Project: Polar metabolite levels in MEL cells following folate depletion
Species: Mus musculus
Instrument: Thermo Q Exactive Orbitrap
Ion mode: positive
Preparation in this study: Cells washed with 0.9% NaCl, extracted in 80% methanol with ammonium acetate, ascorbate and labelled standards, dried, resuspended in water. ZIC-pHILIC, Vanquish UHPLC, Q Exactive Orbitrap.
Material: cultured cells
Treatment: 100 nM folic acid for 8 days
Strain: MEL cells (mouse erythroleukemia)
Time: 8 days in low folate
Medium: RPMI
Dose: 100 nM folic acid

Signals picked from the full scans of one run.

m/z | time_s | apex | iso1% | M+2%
179.090 | 860 | 7.3e4 | - | -
120.095 | 860 | 7.2e4 | - | -
358.233 | 860 | 6.1e4 | - | -
112.087 | 861 | 6.2e5 | - | -
158.092 | 861 | 5.1e5 | - | -
70.065 | 861 | 5.0e5 | - | -
371.212 | 861 | 4.7e5 | - | -
173.103 | 861 | 4.1e5 | - | -
145.108 | 861 | 4.1e5 | - | -
116.071 | 861 | 3.4e5 | - | -
174.088 | 861 | 2.9e5 | - | -
129.113 | 861 | 2.7e5 | - | -
146.092 | 861 | 2.2e5 | - | -
148.108 | 861 | 1.8e5 | - | -
184.130 | 861 | 1.5e5 | - | -
207.109 | 861 | 1.5e5 | - | -
136.103 | 861 | 1.4e5 | - | -
933.285 | 861 | 1.3e5 | - | -
292.198 | 861 | 9.7e4 | - | -
128.071 | 861 | 7.1e4 | - | -
238.115 | 861 | 7.1e4 | - | -
172.097 | 861 | 5.7e4 | - | -
219.109 | 863 | 5.8e5 | - | -
72.081 | 863 | 1.7e5 | - | -
213.066 | 863 | 8.8e4 | - | -
325.047 | 863 | 6.6e4 | - | -
386.206 | 863 | 4.0e5 | 16 | 2
359.238 | 864 | 2.1e5 | - | -
428.036 | 864 | 2.0e5 | - | -
254.092 | 864 | 1.9e5 | 21 | -
213.075 | 864 | 1.7e5 | - | -
779.700 | 864 | 1.4e5 | - | -
177.119 | 864 | 1.2e5 | - | -
112.112 | 864 | 1.2e5 | - | -
381.220 | 864 | 1.0e5 | - | -
198.104 | 864 | 9.9e4 | - | -
91.743 | 864 | 8.4e4 | - | -
372.216 | 864 | 7.3e4 | - | -
857.569 | 864 | 5.9e4 | - | -
428.250 | 864 | 5.5e4 | - | -
